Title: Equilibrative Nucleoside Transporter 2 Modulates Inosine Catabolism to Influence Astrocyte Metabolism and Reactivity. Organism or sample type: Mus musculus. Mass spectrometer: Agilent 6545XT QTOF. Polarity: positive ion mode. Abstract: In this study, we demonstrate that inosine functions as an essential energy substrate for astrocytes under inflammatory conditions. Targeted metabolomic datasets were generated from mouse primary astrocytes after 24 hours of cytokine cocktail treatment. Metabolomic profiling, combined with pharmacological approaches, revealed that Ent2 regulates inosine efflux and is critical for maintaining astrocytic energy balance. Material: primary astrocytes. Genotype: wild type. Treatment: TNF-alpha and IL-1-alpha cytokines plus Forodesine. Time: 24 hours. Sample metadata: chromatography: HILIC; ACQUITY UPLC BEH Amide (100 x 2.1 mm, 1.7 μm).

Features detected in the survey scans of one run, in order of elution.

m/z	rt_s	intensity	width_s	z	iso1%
425.361	161	3.5e2	10	-	-
116.016	162	1.5e3	3	-	-
101.060	162	7.7e2	16	-	-
99.055	162	6.9e2	4	-	-
83.085	162	3.8e2	10	-	-
154.086	163	3.0e2	9	-	-
501.064	164	9.4e2	6	-	-
670.040	164	5.3e2	7	-	-
200.175	164	3.7e2	2	-	-
795.055	164	6.6e2	6	-	-
139.075	164	4.2e2	7	-	-
648.059	164	4.2e2	6	-	-
91.054	165	8.0e2	16	-	-
242.131	165	6.0e2	4	-	-
626.078	165	4.4e2	3	-	-
539.018	165	4.3e2	5	-	-
261.086	165	3.5e2	4	-	-
181.123	165	3.3e2	11	-	-
163.976	165	9.9e2	8	-	-
127.024	165	8.3e2	9	-	-
147.077	165	4.5e2	6	-	-
108.080	165	3.5e2	10	-	-
419.242	165	3.4e2	2	-	-
121.064	165	3.3e2	13	-	-
182.081	166	1.4e3	9	-	-
398.031	166	1.4e3	9	-	-
303.184	166	5.7e2	2	-	-
119.049	166	5.1e2	8	-	-
376.050	166	4.6e2	5	-	-
359.122	166	4.4e2	10	-	-
817.036	166	3.2e2	6	-	-
214.190	166	5.9e2	4	-	-
222.112	166	5.6e2	14	-	-
124.076	166	5.2e2	4	-	-
122.096	166	4.4e2	10	-	-
198.086	166	3.7e2	3	-	-
123.044	167	1.0e3	7	-	-
234.126	167	6.8e2	2	-	-
545.027	167	5.5e2	8	-	-
276.100	167	4.1e2	7	-	-
196.179	167	4.0e2	2	-	-
82.914	167	3.0e2	8	-	-
87.099	167	2.8e2	3	-	-
266.233	167	1.2e3	5	-	-
420.013	167	9.1e2	10	-	-
166.134	167	6.6e2	5	-	-
95.049	167	5.4e2	8	-	-
289.168	167	3.0e2	2	-	-
128.018	168	1.0e3	10	-	-
294.999	168	6.6e2	10	-	-
153.138	168	6.3e2	10	-	-
93.070	168	5.4e2	9	-	-
222.196	168	3.9e2	3	-	-
335.105	168	6.4e2	5	-	-
130.141	168	5.3e2	7	-	-
421.328	168	3.3e2	5	-	-
180.101	168	3.0e2	3	-	-
316.981	169	9.3e2	8	-	-
73.084	169	8.8e2	12	-	-
74.072	169	7.8e2	2	-	-
208.180	169	6.5e2	2	-	-
130.097	169	5.5e2	2	-	-
463.977	169	3.5e2	6	-	-
98.060	169	1.1e3	2	-	-
103.955	169	7.1e2	19	-	-
128.125	169	3.9e2	11	-	-
174.158	169	2.6e2	2	-	-
55.054	170	7.3e2	19	-	-
441.994	170	4.8e2	9	-	-
435.985	170	4.5e2	9	-	-
201.159	170	8.0e2	2	-	-
332.955	170	6.9e2	10	-	-
85.910	170	5.0e2	18	-	-
143.154	170	4.6e2	8	-	-
342.235	170	4.3e2	15	-	-
142.142	170	3.9e2	9	-	-
185.959	171	1.3e3	20	-	-
145.049	171	1.0e3	2	-	-
106.086	171	6.0e2	2	-	-
316.981	176	6.5e2	6	-	-
165.054	177	1.3e3	4	-	-
138.055	177	6.0e2	2	-	-
123.044	177	5.4e2	3	-	-
182.081	177	8.4e2	6	-	-
125.025	177	5.4e2	5	-	-
294.997	177	4.3e2	5	-	-
200.094	178	1.2e3	7	-	-
297.165	178	1.1e3	5	-	-
226.091	178	6.1e2	7	-	-
93.011	178	4.4e2	4	-	-
144.102	178	1.3e3	5	-	-
122.081	178	8.6e2	6	-	-
142.035	178	3.3e2	4	-	-
104.082	179	6.4e2	4	-	-
273.009	179	5.6e2	3	-	-
245.971	179	4.5e2	3	-	-
201.100	179	3.5e2	4	-	-
196.144	179	7.3e2	7	-	-
114.066	179	4.2e2	5	-	-
213.207	179	4.1e2	5	-	-
